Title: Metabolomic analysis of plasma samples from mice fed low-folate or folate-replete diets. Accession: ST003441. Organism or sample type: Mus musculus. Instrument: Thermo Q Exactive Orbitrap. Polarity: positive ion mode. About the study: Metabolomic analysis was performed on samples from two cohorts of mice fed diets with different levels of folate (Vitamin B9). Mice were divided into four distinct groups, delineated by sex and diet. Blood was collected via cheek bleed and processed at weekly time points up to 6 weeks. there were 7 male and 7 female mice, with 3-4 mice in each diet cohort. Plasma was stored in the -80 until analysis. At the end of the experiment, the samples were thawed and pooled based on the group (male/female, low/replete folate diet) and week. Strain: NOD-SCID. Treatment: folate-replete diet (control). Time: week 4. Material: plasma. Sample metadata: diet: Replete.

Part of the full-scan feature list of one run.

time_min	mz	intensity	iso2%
9.74	152.032	2.2e5	-
9.74	970.585	2.1e5	-
9.74	202.071	1.8e5	-
9.74	445.165	1.6e5	-
9.76	203.053	8.4e5	-
9.76	214.099	5.2e5	-
9.76	212.087	4.4e5	-
9.76	780.550	4.3e5	-
9.76	121.966	4.1e5	-
9.76	241.079	4.0e5	-
9.76	123.964	2.1e5	-
9.76	212.013	2.0e5	-
9.76	257.150	1.4e5	-
9.77	101.035	2.8e5	-
9.77	99.879	2.4e5	-
9.79	175.071	7.2e5	-
9.79	212.085	5.0e5	-
9.79	750.345	4.4e5	-
9.79	150.014	3.8e5	-
9.79	310.056	3.4e5	-
9.79	853.683	3.0e5	-
9.79	79.043	2.8e5	-
9.79	708.182	2.7e5	-
9.79	236.073	2.5e5	-
9.79	99.935	2.0e5	-
9.79	212.176	1.9e5	-
9.79	212.082	1.6e5	-
9.81	216.063	9.6e5	-
9.81	329.149	8.8e5	-
9.81	238.045	5.6e5	-
9.81	384.115	4.0e5	-
9.81	710.922	4.0e5	-
9.81	803.231	3.7e5	-
9.81	423.183	2.1e5	-
9.81	270.064	1.7e5	-
9.83	676.221	2.7e5	-
9.83	175.108	2.2e5	-
9.85	822.907	5.8e5	-
9.85	788.014	3.7e5	-
9.85	848.393	2.1e5	-
9.85	130.159	1.9e5	-
9.87	70.065	9.6e5	-
9.87	159.068	4.7e5	-
9.87	787.812	3.5e5	-
9.87	155.107	2.9e5	-
9.87	164.091	2.6e5	-
9.89	853.369	5.4e5	-
9.89	212.106	4.4e5	-
9.89	750.487	3.6e5	-
9.89	84.284	2.6e5	-
9.89	704.576	1.6e5	-
9.91	159.023	4.0e5	-
9.91	676.082	3.5e5	-
9.91	131.047	3.0e5	-
9.91	212.109	1.8e5	-
9.93	133.097	9.7e5	-
9.93	200.103	8.9e5	-
9.93	791.270	6.5e5	-
9.93	89.055	6.4e5	-
9.93	149.058	5.7e5	-
9.93	853.621	5.3e5	-
9.93	107.065	5.0e5	-
9.93	262.051	3.9e5	-
9.93	968.473	3.4e5	-
9.93	716.285	3.3e5	-
9.93	153.071	2.8e5	-
9.93	192.024	2.8e5	-
9.93	199.082	2.7e5	-
9.93	772.583	1.7e5	-
9.95	387.190	9.6e5	-
9.95	160.074	9.2e5	-
9.95	351.198	8.4e5	-
9.95	409.172	5.1e5	-
9.95	158.093	5.0e5	-
9.95	181.058	3.1e5	-
9.95	202.180	2.5e5	-
9.95	84.285	2.4e5	-
9.97	130.098	8.2e5	-
9.97	803.290	4.7e5	-
9.97	743.690	4.6e5	-
9.97	142.050	3.9e5	-
9.97	716.375	3.7e5	-
9.97	194.085	3.5e5	-
9.97	254.080	2.4e5	-
9.99	159.071	7.2e5	-
9.99	176.097	6.3e5	-
9.99	787.862	4.6e5	-
9.99	708.322	4.0e5	-
9.99	176.042	3.4e5	-
9.99	708.278	3.1e5	-
9.99	176.113	2.7e5	-
10.01	246.145	6.0e5	-
10.01	853.432	4.6e5	-
10.01	357.122	4.2e5	-
10.01	781.811	3.6e5	-
10.01	276.196	3.4e5	-
10.01	524.371	2.5e5	-
10.01	332.193	2.3e5	-
10.03	237.911	2.1e5	-
10.05	710.875	6.7e5	-
